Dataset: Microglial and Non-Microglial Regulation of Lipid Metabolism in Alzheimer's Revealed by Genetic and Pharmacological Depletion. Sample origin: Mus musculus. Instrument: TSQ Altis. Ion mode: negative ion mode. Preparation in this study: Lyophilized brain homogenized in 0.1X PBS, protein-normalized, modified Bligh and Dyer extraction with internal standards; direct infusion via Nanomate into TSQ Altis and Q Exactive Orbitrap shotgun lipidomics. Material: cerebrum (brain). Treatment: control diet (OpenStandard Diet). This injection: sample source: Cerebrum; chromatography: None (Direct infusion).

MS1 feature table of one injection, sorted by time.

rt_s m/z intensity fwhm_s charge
1 693.5 7.6e4 2 -
1 690.8 5.0e4 3 -
1 665.5 1.4e4 3 -
2 790.6 4.8e5 4 -
2 792.6 1.4e5 2 -
2 786.6 1.1e5 3 -
2 846.7 1.1e5 2 -
2 772.6 1.0e5 4 1
2 824.7 7.5e4 2 -
2 624.2 6.8e4 4 1
2 842.7 6.1e4 3 1
2 804.7 5.9e4 4 -
2 817.6 5.7e4 4 -
2 839.7 5.6e4 4 -
2 826.5 5.5e4 3 -
2 811.5 4.6e4 4 -
2 819.7 4.4e4 3 -
2 652.6 4.2e4 4 -
2 645.5 3.8e4 3 -
2 729.6 3.6e4 3 -
2 620.1 3.3e4 2 -
2 922.6 3.2e4 3 -
2 958.5 2.9e4 2 -
2 966.2 2.6e4 8 -
2 651.9 2.2e4 3 -
2 995.4 2.2e4 3 -
2 936.4 2.1e4 3 -
2 628.6 2.0e4 2 -
2 926.7 5.5e4 4 -
2 636.5 4.9e4 2 -
2 586.6 4.4e4 3 -
2 660.6 4.2e4 3 -
2 853.7 3.2e4 4 1
2 801.7 2.9e4 3 -
2 896.1 2.8e4 2 -
2 918.7 2.5e4 2 -
2 937.9 2.2e4 4 -
3 943.9 2.0e4 3 -
3 775.6 1.2e5 4 -
3 784.6 9.8e4 5 -
